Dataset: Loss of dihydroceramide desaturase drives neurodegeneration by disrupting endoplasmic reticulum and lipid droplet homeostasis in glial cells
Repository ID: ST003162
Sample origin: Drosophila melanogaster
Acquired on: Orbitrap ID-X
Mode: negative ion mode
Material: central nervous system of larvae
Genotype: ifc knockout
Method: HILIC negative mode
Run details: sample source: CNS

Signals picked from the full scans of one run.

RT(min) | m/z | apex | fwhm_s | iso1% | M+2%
10.36 | 93.035 | 2.8e3 | 25 | - | -
10.36 | 150.056 | 2.5e3 | 104 | - | -
10.36 | 165.030 | 2.2e3 | 21 | - | -
10.36 | 135.056 | 1.8e3 | 60 | - | -
10.39 | 166.054 | 1.7e4 | 118 | - | -
10.39 | 135.045 | 8.7e3 | 16 | 12 | -
10.39 | 548.869 | 8.2e3 | 81 | - | -
10.39 | 87.045 | 2.9e3 | 14 | - | -
10.39 | 414.859 | 2.2e3 | 68 | - | -
10.39 | 112.040 | 2.1e3 | 10 | - | -
10.39 | 194.869 | 2.0e3 | 85 | - | -
10.39 | 131.036 | 1.9e3 | 50 | - | -
10.39 | 144.066 | 1.8e3 | 66 | - | -
10.39 | 156.041 | 1.8e3 | 19 | - | -
10.39 | 101.036 | 1.7e3 | 25 | - | -
10.42 | 68.014 | 1.4e4 | 25 | - | -
10.42 | 96.009 | 4.9e3 | 41 | - | -
10.42 | 135.945 | 4.4e3 | 39 | - | -
10.42 | 129.019 | 3.6e3 | 39 | - | -
10.42 | 115.040 | 3.2e3 | 14 | - | -
10.42 | 141.030 | 3.1e3 | 17 | - | -
10.42 | 142.041 | 3.0e3 | 14 | - | -
10.42 | 158.036 | 2.9e3 | 33 | - | -
10.42 | 98.967 | 2.6e3 | 23 | - | -
10.42 | 86.025 | 2.5e3 | 21 | - | -
10.42 | 122.036 | 2.4e3 | 70 | - | -
10.42 | 127.015 | 2.0e3 | 19 | - | -
10.42 | 87.003 | 1.7e3 | 29 | - | -
10.45 | 78.959 | 7.9e3 | 23 | - | -
10.45 | 118.041 | 3.5e3 | 25 | - | -
10.45 | 99.926 | 3.4e3 | 10 | - | -
10.45 | 162.031 | 2.6e3 | 87 | - | -
10.45 | 167.036 | 2.4e3 | 100 | - | -
10.45 | 157.087 | 2.1e3 | 14 | - | -
10.45 | 146.036 | 1.7e3 | 10 | - | -
10.49 | 107.025 | 4.6e3 | 39 | - | -
10.49 | 112.004 | 2.6e3 | 17 | - | -
10.49 | 124.051 | 1.8e3 | 37 | - | -
10.52 | 74.025 | 2.3e4 | 16 | - | -
10.52 | 90.010 | 1.6e4 | 21 | - | -
10.52 | 86.975 | 1.3e4 | 97 | - | -
10.52 | 118.942 | 4.7e3 | 12 | - | -
10.52 | 86.974 | 3.2e3 | 164 | - | -
10.52 | 112.040 | 2.8e3 | 15 | - | -
10.52 | 110.036 | 2.0e3 | 12 | - | -
10.52 | 137.940 | 1.9e3 | 17 | - | -
10.58 | 98.025 | 2.3e4 | 41 | - | -
10.58 | 154.026 | 3.3e3 | 8 | - | -
10.58 | 115.040 | 2.7e3 | 15 | - | -
10.61 | 159.031 | 5.1e3 | 14 | - | -
10.61 | 138.031 | 4.7e3 | 31 | - | -
10.61 | 137.035 | 3.2e3 | 14 | - | -
10.61 | 94.030 | 3.0e3 | 15 | - | -
10.61 | 100.040 | 3.0e3 | 29 | - | -
10.61 | 154.942 | 2.8e3 | 15 | - | -
10.61 | 143.107 | 2.1e3 | 8 | - | -
10.61 | 108.045 | 1.9e3 | 17 | - | -
10.61 | 125.024 | 1.8e3 | 41 | - | -
10.65 | 91.030 | 2.1e4 | 17 | - | -
10.65 | 113.036 | 1.8e4 | 56 | - | -
10.65 | 125.036 | 4.3e3 | 76 | - | -
10.65 | 172.063 | 3.8e3 | 25 | - | -
10.65 | 87.045 | 2.9e3 | 14 | - | -
10.65 | 166.957 | 2.2e3 | 14 | - | -
10.68 | 141.030 | 4.0e3 | 43 | - | -
10.68 | 76.970 | 4.0e3 | 39 | - | -
10.68 | 106.041 | 3.9e3 | 43 | - | -
10.68 | 570.849 | 3.7e3 | 110 | - | -
10.68 | 115.051 | 2.4e3 | 25 | - | -
10.68 | 154.026 | 2.3e3 | 8 | - | -
10.68 | 122.025 | 2.3e3 | 29 | - | -
10.68 | 157.087 | 2.1e3 | 39 | - | -
10.68 | 81.046 | 2.0e3 | 14 | - | -
10.68 | 155.036 | 1.9e3 | 50 | - | -
10.71 | 98.025 | 2.4e4 | 27 | - | -
10.71 | 130.087 | 2.1e4 | 33 | - | -
10.71 | 157.052 | 1.1e4 | 21 | - | -
10.71 | 135.045 | 9.3e3 | 50 | - | -
10.71 | 548.868 | 7.5e3 | 29 | - | -
10.71 | 93.000 | 7.5e3 | 44 | 12 | -
10.71 | 372.890 | 5.0e3 | 161 | - | -
10.71 | 157.123 | 4.6e3 | 43 | - | -
10.71 | 145.098 | 4.2e3 | 8 | - | -
10.71 | 283.259 | 4.0e3 | 39 | - | -
10.71 | 148.051 | 3.6e3 | 15 | - | -
10.71 | 120.057 | 3.5e3 | 17 | - | -
10.71 | 158.950 | 2.8e3 | 43 | - | -
10.71 | 171.103 | 2.8e3 | 64 | - | -
10.71 | 94.993 | 2.4e3 | 27 | - | -
10.71 | 143.108 | 2.1e3 | 37 | - | -
10.71 | 350.913 | 2.0e3 | 15 | - | -
10.71 | 127.897 | 2.0e3 | 10 | - | -
10.71 | 572.814 | 1.8e3 | 21 | - | -
10.71 | 118.030 | 1.8e3 | 19 | - | -
10.71 | 104.035 | 1.7e3 | 76 | - | -
10.74 | 68.014 | 1.4e4 | 39 | - | -
10.74 | 142.051 | 5.9e3 | 19 | - | -
10.74 | 95.980 | 5.6e3 | 83 | - | -
10.74 | 68.013 | 3.9e3 | 60 | - | -
10.74 | 169.098 | 2.0e3 | 64 | - | -
10.74 | 184.051 | 1.8e3 | 77 | - | -
10.74 | 156.057 | 1.8e3 | 17 | - | -
10.74 | 71.014 | 1.7e3 | 66 | - | -
10.78 | 191.020 | 6.4e3 | 23 | - | -
10.78 | 130.051 | 4.7e3 | 41 | - | -
10.78 | 155.046 | 3.7e3 | 97 | - | -
10.78 | 162.031 | 3.7e3 | 10 | - | -
10.78 | 158.036 | 3.5e3 | 15 | - | -
10.78 | 136.051 | 3.5e3 | 43 | - | -
10.78 | 118.041 | 3.4e3 | 13 | - | -
10.78 | 112.040 | 3.3e3 | 13 | - | -
10.78 | 215.937 | 3.2e3 | 99 | - | -
10.78 | 217.021 | 2.3e3 | 29 | - | -
10.78 | 156.041 | 2.0e3 | 25 | - | -
10.81 | 157.052 | 1.2e4 | 15 | - | -
10.81 | 78.958 | 6.1e3 | 15 | - | -
10.81 | 105.046 | 3.2e3 | 43 | - | -
10.81 | 112.004 | 3.1e3 | 15 | - | -
10.81 | 157.949 | 3.0e3 | 25 | - | -
10.81 | 103.015 | 2.8e3 | 33 | - | -
10.81 | 138.935 | 2.8e3 | 10 | - | -
10.81 | 153.030 | 2.7e3 | 52 | - | -
10.81 | 151.051 | 2.4e3 | 106 | - | -
10.81 | 196.867 | 2.2e3 | 46 | - | -
10.81 | 143.071 | 2.1e3 | 19 | - | -
10.81 | 110.036 | 2.0e3 | 25 | - | -
10.84 | 74.025 | 2.3e4 | 23 | - | -
10.84 | 255.229 | 9.4e3 | 23 | - | -
10.84 | 159.031 | 5.6e3 | 37 | - | -
10.84 | 144.975 | 5.5e3 | 19 | - | -
10.84 | 175.960 | 3.8e3 | 76 | - | -
10.84 | 94.030 | 3.4e3 | 41 | - | -
10.84 | 160.025 | 2.8e3 | 15 | - | -
10.84 | 185.082 | 2.0e3 | 23 | - | -
10.87 | 124.040 | 3.5e3 | 27 | - | -
10.87 | 129.056 | 3.3e3 | 13 | - | -
10.87 | 120.057 | 3.1e3 | 13 | - | -
10.87 | 93.035 | 2.5e3 | 23 | - | -
10.87 | 199.170 | 2.1e3 | 174 | - | -
10.90 | 91.030 | 2.1e4 | 21 | - | -
10.90 | 178.059 | 4.8e3 | 12 | - | -
10.90 | 172.063 | 4.1e3 | 95 | - | -
10.90 | 173.493 | 4.1e3 | 8 | - | -
10.90 | 144.020 | 3.5e3 | 79 | - | -
10.90 | 110.025 | 3.2e3 | 35 | - | -
10.94 | 525.033 | 6.0e3 | 15 | - | -
10.94 | 171.068 | 4.5e3 | 128 | - | -
10.94 | 156.078 | 4.0e3 | 13 | - | -
10.94 | 162.031 | 3.9e3 | 33 | - | -
10.94 | 111.056 | 3.5e3 | 25 | - | -
10.94 | 155.046 | 3.4e3 | 13 | - | -
10.94 | 154.942 | 3.2e3 | 23 | - | -
10.94 | 108.020 | 3.0e3 | 21 | - | -
10.94 | 85.029 | 3.0e3 | 19 | - | -
10.94 | 722.979 | 2.5e3 | 13 | - | -
10.94 | 700.998 | 2.2e3 | 15 | - | -
10.94 | 523.181 | 2.0e3 | 10 | - | -
10.94 | 160.051 | 1.8e3 | 56 | - | -
10.97 | 74.025 | 2.3e4 | 21 | - | -
10.97 | 130.087 | 2.3e4 | 111 | - | -
10.97 | 142.051 | 5.9e3 | 50 | - | -
10.97 | 78.959 | 5.6e3 | 12 | - | -
10.97 | 371.050 | 5.5e3 | 15 | - | -
10.97 | 116.025 | 4.7e3 | 33 | - | -
10.97 | 181.052 | 4.1e3 | 92 | - | -
10.97 | 195.086 | 4.0e3 | 13 | - | -
10.97 | 547.015 | 3.4e3 | 15 | - | -
10.97 | 116.934 | 2.9e3 | 46 | - | -
10.97 | 146.025 | 2.1e3 | 19 | - | -
10.97 | 165.030 | 1.8e3 | 19 | - | -
11.00 | 86.975 | 1.3e4 | 70 | - | -
11.00 | 131.081 | 9.8e3 | 15 | - | -
11.00 | 101.024 | 8.3e3 | 305 | - | -
11.00 | 114.936 | 7.1e3 | 37 | - | -
11.00 | 117.019 | 4.6e3 | 56 | - | -
11.00 | 127.051 | 3.3e3 | 41 | - | -
11.00 | 162.982 | 3.2e3 | 60 | - | -
11.00 | 98.967 | 2.9e3 | 23 | - | -
11.00 | 115.040 | 2.9e3 | 21 | - | -
11.00 | 174.101 | 2.3e3 | 13 | - | -
11.00 | 212.835 | 2.1e3 | 13 | - | -
11.00 | 170.036 | 2.1e3 | 111 | - | -
11.00 | 393.033 | 2.0e3 | 13 | - | -
11.00 | 144.030 | 1.7e3 | 13 | - | -
11.00 | 134.036 | 1.7e3 | 16 | - | -
11.03 | 255.229 | 9.4e3 | 25 | - | -
11.03 | 93.019 | 4.8e3 | 12 | - | -
11.03 | 137.036 | 4.3e3 | 47 | - | -
11.03 | 106.041 | 4.2e3 | 19 | - | -
11.03 | 178.060 | 4.2e3 | 15 | - | -
11.03 | 164.072 | 3.7e3 | 46 | - | -
11.03 | 118.041 | 3.7e3 | 23 | - | -
11.03 | 147.030 | 3.4e3 | 52 | - | -
11.03 | 215.937 | 2.7e3 | 56 | - | -
11.03 | 105.046 | 2.6e3 | 23 | - | -
11.03 | 194.869 | 2.5e3 | 43 | - | -
11.03 | 108.045 | 1.9e3 | 27 | - | -
11.07 | 74.994 | 4.1e3 | 43 | - | -
11.07 | 116.934 | 2.8e3 | 33 | - | -
11.07 | 156.057 | 2.0e3 | 37 | - | -
11.07 | 134.061 | 1.8e3 | 50 | - | -
11.10 | 116.928 | 2.0e4 | 16 | - | -
11.10 | 129.019 | 3.0e3 | 37 | - | -
11.10 | 171.103 | 3.0e3 | 29 | - | -
11.10 | 86.025 | 2.6e3 | 37 | - | -
11.10 | 172.958 | 2.0e3 | 25 | - | -
11.13 | 112.004 | 3.0e3 | 14 | - | -
11.13 | 94.992 | 2.5e3 | 35 | - | -
11.13 | 326.845 | 2.5e3 | 37 | - | -
11.13 | 131.035 | 2.1e3 | 66 | - | -
11.13 | 144.030 | 1.8e3 | 21 | - | -
11.16 | 191.020 | 5.6e3 | 12 | - | -
11.16 | 144.975 | 4.6e3 | 12 | - | -
11.16 | 230.914 | 4.4e3 | 163 | - | -
11.16 | 155.046 | 3.2e3 | 60 | - | -
11.16 | 158.036 | 3.0e3 | 49 | - | -
11.16 | 122.036 | 2.0e3 | 25 | - | -
11.16 | 81.046 | 1.8e3 | 14 | - | -
11.20 | 93.019 | 5.2e3 | 14 | - | -
11.20 | 157.123 | 4.6e3 | 16 | - | -
11.20 | 133.041 | 4.1e3 | 33 | - | -
11.20 | 120.057 | 3.5e3 | 18 | - | -
11.20 | 108.020 | 3.3e3 | 52 | - | -
11.20 | 136.051 | 3.3e3 | 39 | - | -
11.20 | 154.026 | 3.3e3 | 33 | - | -
11.20 | 123.056 | 2.8e3 | 12 | - | -
11.20 | 388.868 | 2.3e3 | 137 | - | -
11.20 | 162.067 | 1.7e3 | 10 | - | -
11.23 | 74.025 | 2.3e4 | 95 | - | -
11.23 | 99.019 | 9.3e3 | 149 | - | -
11.23 | 95.980 | 6.0e3 | 39 | - | -
11.23 | 111.020 | 5.2e3 | 39 | - | -
11.23 | 109.041 | 4.9e3 | 60 | - | -
11.23 | 102.020 | 4.5e3 | 102 | - | -
11.23 | 124.040 | 3.8e3 | 18 | - | -
11.23 | 144.057 | 3.4e3 | 27 | - | -
11.23 | 139.051 | 2.6e3 | 41 | - | -
11.26 | 75.009 | 4.7e3 | 311 | - | -
11.26 | 96.009 | 4.2e3 | 16 | - | -
11.26 | 135.945 | 4.1e3 | 20 | - | -
11.26 | 147.030 | 2.3e3 | 16 | - | -
11.26 | 73.029 | 1.7e3 | 18 | - | -
11.29 | 93.000 | 7.0e3 | 27 | - | -
11.29 | 91.040 | 6.4e3 | 308 | - | -
11.29 | 121.029 | 6.3e3 | 57 | - | -
11.29 | 136.040 | 3.6e3 | 58 | - | -
11.29 | 164.072 | 2.9e3 | 18 | - | -
11.29 | 123.020 | 1.9e3 | 41 | - | -
11.29 | 137.940 | 1.9e3 | 37 | - | -
11.29 | 182.036 | 1.8e3 | 128 | - | -
11.33 | 113.036 | 1.8e4 | 29 | - | -
11.33 | 194.906 | 8.0e3 | 18 | - | -
11.33 | 99.926 | 7.3e3 | 8 | - | -
11.33 | 98.967 | 2.7e3 | 33 | - | -
11.33 | 122.025 | 2.4e3 | 39 | - | -
11.33 | 194.869 | 2.4e3 | 31 | - | -
11.33 | 154.947 | 2.2e3 | 14 | - | -
11.33 | 143.108 | 2.1e3 | 10 | - | -
11.33 | 168.020 | 1.7e3 | 50 | - | -
11.36 | 154.942 | 3.2e3 | 20 | - | -
11.36 | 112.004 | 3.1e3 | 14 | - | -
11.36 | 112.040 | 3.1e3 | 27 | - | -
11.36 | 129.056 | 2.9e3 | 25 | - | -
11.36 | 93.035 | 2.9e3 | 16 | - | -
11.36 | 110.025 | 2.8e3 | 19 | - | -
11.36 | 105.046 | 2.4e3 | 16 | - | -
11.36 | 127.015 | 1.8e3 | 8 | - | -
11.39 | 96.960 | 1.1e4 | 39 | - | -
11.39 | 107.025 | 5.2e3 | 45 | - | -
11.39 | 141.030 | 3.2e3 | 14 | - | -
11.39 | 115.040 | 2.7e3 | 19 | - | -
11.39 | 115.051 | 2.5e3 | 37 | - | -
11.42 | 144.020 | 2.6e3 | 16 | - | -
11.42 | 132.056 | 2.1e3 | 12 | - | -
11.42 | 81.046 | 1.8e3 | 8 | - | -
11.45 | 106.041 | 4.2e3 | 18 | - | -
11.45 | 143.036 | 2.6e3 | 14 | - | -
11.45 | 94.990 | 2.4e3 | 31 | - | -
11.49 | 98.025 | 2.3e4 | 27 | - | -
11.49 | 135.045 | 8.8e3 | 17 | - | -
11.49 | 526.886 | 6.3e3 | 23 | - | -
11.49 | 112.984 | 5.7e3 | 27 | - | -
11.49 | 112.040 | 2.8e3 | 10 | - | -
11.49 | 214.833 | 2.2e3 | 47 | - | -
11.49 | 150.056 | 2.0e3 | 27 | - | -
11.49 | 82.041 | 1.8e3 | 21 | - | -
11.52 | 76.970 | 3.6e3 | 31 | - | -
11.52 | 124.040 | 3.5e3 | 17 | - | -
11.52 | 111.056 | 3.2e3 | 64 | - | -
11.52 | 85.029 | 3.0e3 | 25 | - | -
11.52 | 100.040 | 3.0e3 | 12 | - | -
11.52 | 107.050 | 2.8e3 | 10 | - | -
11.52 | 129.019 | 2.6e3 | 17 | - | -
11.52 | 187.097 | 2.2e3 | 61 | - | -
11.52 | 108.045 | 1.9e3 | 31 | - | -
11.55 | 82.030 | 1.3e4 | 74 | - | -
11.55 | 92.022 | 8.2e3 | 310 | - | -
11.55 | 96.009 | 4.4e3 | 31 | - | -
11.55 | 74.994 | 4.4e3 | 25 | - | -
11.55 | 138.031 | 4.3e3 | 16 | - | -
11.55 | 137.035 | 4.0e3 | 8 | - | -
11.55 | 155.036 | 1.9e3 | 78 | - | -
11.58 | 99.926 | 3.1e3 | 8 | - | -
11.58 | 162.067 | 2.2e3 | 72 | - | -
11.58 | 157.087 | 2.1e3 | 47 | - | -
11.58 | 158.047 | 1.8e3 | 27 | - | -
11.58 | 274.882 | 1.7e3 | 39 | - | -
11.62 | 83.024 | 6.7e3 | 41 | - | -
11.62 | 114.936 | 6.2e3 | 57 | - | -
11.62 | 132.020 | 5.7e3 | 40 | - | -
11.62 | 176.961 | 4.2e3 | 16 | - | -
11.62 | 129.056 | 3.2e3 | 16 | - | -
11.62 | 115.040 | 3.0e3 | 27 | - | -
11.62 | 110.025 | 2.9e3 | 15 | - | -
11.62 | 107.050 | 2.2e3 | 12 | - | -
11.62 | 143.036 | 2.2e3 | 27 | - | -
11.62 | 196.867 | 2.1e3 | 61 | - | -
11.62 | 143.108 | 2.1e3 | 14 | - | -
11.62 | 138.935 | 2.0e3 | 33 | - | -
11.65 | 548.868 | 7.1e3 | 23 | - | -
11.65 | 234.936 | 6.8e3 | 95 | - | -
11.65 | 137.036 | 3.8e3 | 25 | - | -
11.65 | 374.879 | 3.0e3 | 83 | - | -
11.65 | 162.031 | 2.4e3 | 12 | - | -
11.65 | 115.051 | 2.2e3 | 12 | - | -
11.65 | 113.024 | 1.8e3 | 12 | - | -
11.68 | 90.010 | 1.6e4 | 27 | - | -
11.68 | 88.040 | 1.0e4 | 19 | - | -
11.68 | 112.052 | 7.0e3 | 83 | - | -
11.68 | 76.970 | 3.8e3 | 30 | - | -
11.68 | 133.041 | 3.8e3 | 21 | - | -
11.68 | 112.040 | 3.4e3 | 15 | - | -
11.68 | 141.030 | 3.3e3 | 17 | - | -
11.68 | 134.061 | 2.0e3 | 43 | - | -
11.68 | 169.098 | 2.0e3 | 31 | - | -
11.68 | 108.045 | 2.0e3 | 15 | - | -
11.71 | 100.986 | 2.4e4 | 236 | - | -
11.71 | 255.229 | 8.8e3 | 37 | - | -
11.71 | 103.040 | 5.8e3 | 118 | - | -
11.71 | 570.849 | 3.9e3 | 45 | - | -
11.71 | 283.259 | 3.9e3 | 25 | - | -
11.71 | 106.041 | 3.8e3 | 23 | - | -
11.71 | 112.004 | 3.7e3 | 21 | - | -
11.71 | 85.029 | 3.0e3 | 32 | - | -
11.71 | 144.020 | 2.7e3 | 40 | - | -
11.71 | 144.057 | 2.5e3 | 15 | - | -
11.71 | 154.026 | 2.1e3 | 13 | - | -
11.71 | 212.835 | 2.1e3 | 15 | - | -
11.71 | 170.997 | 1.8e3 | 10 | - | -
11.75 | 216.925 | 9.5e3 | 108 | - | -
11.75 | 107.025 | 4.5e3 | 19 | - | -
11.75 | 138.031 | 4.4e3 | 12 | - | -
11.75 | 100.040 | 3.5e3 | 35 | - | -
11.75 | 158.950 | 2.5e3 | 21 | - | -
11.75 | 194.868 | 2.0e3 | 17 | - | -
11.78 | 90.971 | 1.0e4 | 205 | - | -
11.78 | 87.009 | 9.8e3 | 321 | - | -
11.78 | 394.885 | 9.5e3 | 27 | - | -
11.78 | 94.993 | 4.1e3 | 17 | - | -
11.78 | 125.035 | 3.6e3 | 19 | - | -
11.78 | 592.832 | 3.5e3 | 12 | - | -
11.78 | 236.919 | 2.2e3 | 14 | - | -
11.78 | 90.970 | 2.1e3 | 157 | - | -
11.78 | 162.030 | 1.9e3 | 12 | - | -
11.78 | 136.077 | 1.7e3 | 19 | - | -
11.81 | 157.052 | 1.1e4 | 32 | - | -
11.81 | 100.984 | 8.4e3 | 19 | - | -
11.81 | 416.867 | 6.5e3 | 14 | - | -
11.81 | 159.031 | 4.9e3 | 23 | - | -
11.81 | 110.025 | 2.7e3 | 12 | - | -
11.81 | 614.812 | 2.5e3 | 8 | - | -
11.81 | 134.036 | 2.1e3 | 12 | - | -
11.81 | 190.073 | 1.7e3 | 19 | - | -
11.84 | 144.975 | 2.4e4 | 12 | - | -
11.84 | 136.051 | 3.9e3 | 34 | - | -
11.84 | 157.123 | 3.8e3 | 13 | - | -
11.84 | 158.036 | 3.2e3 | 19 | - | -
11.84 | 438.849 | 3.1e3 | 8 | - | -
11.84 | 123.056 | 3.0e3 | 76 | - | -
11.84 | 129.019 | 2.9e3 | 37 | - | -
11.84 | 115.051 | 2.2e3 | 13 | - | -
11.84 | 117.046 | 2.2e3 | 29 | - | -
11.87 | 196.936 | 9.3e3 | 10 | - | -
11.87 | 88.040 | 8.9e3 | 8 | - | -
11.87 | 109.041 | 5.2e3 | 21 | - | -
11.87 | 148.051 | 3.7e3 | 76 | - | -
11.87 | 103.015 | 3.0e3 | 55 | - | -
11.87 | 144.056 | 2.4e3 | 10 | - | -
11.87 | 122.025 | 2.4e3 | 17 | - | -
11.87 | 122.036 | 2.3e3 | 49 | - | -
11.91 | 129.056 | 3.3e3 | 17 | - | -
11.91 | 536.814 | 3.1e3 | 8 | - | -
11.91 | 452.832 | 3.0e3 | 8 | - | -
11.94 | 167.959 | 4.7e3 | 16 | - | -
11.94 | 84.990 | 4.6e3 | 20 | - | -
11.94 | 187.953 | 4.1e3 | 18 | - | -
11.94 | 393.863 | 4.0e3 | 18 | - | -
11.94 | 117.019 | 3.5e3 | 26 | - | -
11.94 | 120.057 | 3.4e3 | 42 | - | -
11.97 | 93.008 | 2.0e4 | 9 | - | -
